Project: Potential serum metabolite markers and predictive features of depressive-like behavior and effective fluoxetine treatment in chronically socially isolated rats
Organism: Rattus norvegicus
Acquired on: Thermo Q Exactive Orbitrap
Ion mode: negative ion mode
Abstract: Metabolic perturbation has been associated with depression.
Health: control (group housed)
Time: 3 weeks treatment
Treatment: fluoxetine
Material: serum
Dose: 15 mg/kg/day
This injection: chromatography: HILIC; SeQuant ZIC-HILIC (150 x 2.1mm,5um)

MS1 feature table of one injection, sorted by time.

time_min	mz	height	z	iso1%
9.51	330.1134	7.8e4	-	-
9.57	215.0536	4.5e5	-	-
9.57	217.0160	3.8e5	-	-
9.57	215.0699	3.3e5	-	-
9.57	323.0362	3.0e5	-	-
9.57	217.1142	2.4e5	-	-
9.57	321.0387	2.3e5	-	-
9.57	339.8976	2.3e5	-	-
9.57	374.0422	2.2e5	-	-
9.57	89.0304	7.6e4	-	-
9.57	102.9579	7.4e4	-	-
9.62	165.0412	5.2e5	-	-
9.62	85.0299	4.8e5	-	-
9.62	376.0393	2.5e5	-	-
9.62	216.9448	2.1e5	-	-
9.62	328.1170	1.9e5	-	-
9.62	95.0147	1.7e5	-	-
9.62	155.0127	1.7e5	-	-
9.62	193.0362	1.6e5	-	-
9.62	125.0256	1.5e5	-	-
9.67	94.9259	5.8e5	-	-
9.67	214.9994	4.7e5	-	-
9.67	292.1402	4.5e5	-	-
9.67	215.0650	3.8e5	-	-
9.67	89.0222	3.5e5	-	-
9.67	537.0457	2.6e5	-	-
9.67	99.0097	2.1e5	-	-
9.67	217.1187	1.7e5	-	-
9.67	150.0499	1.6e5	-	-
9.67	91.9745	9.7e4	-	-
9.67	89.0336	9.4e4	-	-
9.67	588.0513	8.9e4	-	-
9.67	89.0158	7.3e4	-	-
9.67	89.0480	7.1e4	-	-
9.72	192.0521	5.1e5	-	-
9.72	313.0974	3.4e5	-	-
9.72	247.0401	2.9e5	-	-
9.78	74.9404	3.8e5	-	-
9.78	552.0227	1.2e5	-	-
9.83	245.1140	2.8e5	-	-
9.83	623.9963	2.4e5	-	-
9.83	461.9903	2.3e5	-	-
9.83	596.4957	2.3e5	-	-
9.83	543.4918	1.7e5	-	-
9.83	435.4894	1.7e5	-	-
9.83	410.9839	1.5e5	-	-
9.83	219.8460	1.2e5	-	-
9.83	492.4851	1.1e5	-	-
9.83	438.4838	1.0e5	-	-
9.83	765.3390	8.5e4	-	-
9.83	568.9964	7.9e4	-	-
9.83	542.4941	7.0e4	-	-
9.89	257.0549	2.3e5	-	-
9.89	499.6562	1.5e5	-	-
9.89	783.0052	1.4e5	-	-
9.89	696.6632	1.3e5	-	-
9.89	570.9925	1.2e5	-	-
9.89	326.4870	8.5e4	-	-
9.94	327.4856	3.8e5	-	-
9.94	199.9711	3.8e5	-	-
9.94	331.4799	3.5e5	-	-
9.94	694.0027	3.1e5	-	-
9.94	622.9975	3.1e5	-	-
9.94	597.4945	2.8e5	-	-
9.94	695.3329	2.4e5	-	-
9.94	332.4784	2.4e5	-	-
9.94	694.6663	2.3e5	-	-
9.94	353.9873	2.3e5	-	-
9.94	382.4858	2.3e5	-	-
9.94	91.9674	2.2e5	-	-
9.94	127.9447	2.2e5	-	-
9.94	381.4869	2.1e5	-	-
9.94	498.9901	2.1e5	-	-
9.94	293.0102	2.0e5	-	-
9.94	598.4924	2.0e5	1	63
9.94	621.9993	1.9e5	-	-
9.94	838.0067	1.9e5	1	58
9.94	498.3248	1.6e5	-	-
9.94	624.9946	1.6e5	-	-
9.94	110.9182	1.5e5	-	-
9.94	544.4899	1.5e5	-	-
9.94	837.0081	1.5e5	-	-
9.94	293.0333	1.5e5	-	-
9.94	146.9682	1.2e5	-	-
9.94	621.0020	1.2e5	-	-
9.94	692.6705	1.2e5	-	-
9.94	785.0036	1.2e5	-	-
9.94	434.4903	1.2e5	-	-
9.94	676.9995	1.1e5	-	-
9.94	176.9535	1.0e5	-	-
9.99	525.0344	5.6e5	1	23
9.99	355.9845	5.6e5	-	-
9.99	106.9240	5.5e5	-	-
9.99	197.0227	5.1e5	-	-
9.99	134.8663	4.6e5	-	-
9.99	160.8492	3.4e5	-	-
9.99	490.4888	3.0e5	1	52
9.99	84.9516	2.9e5	-	-
9.99	489.4903	2.8e5	-	-
9.99	349.0023	2.3e5	-	-
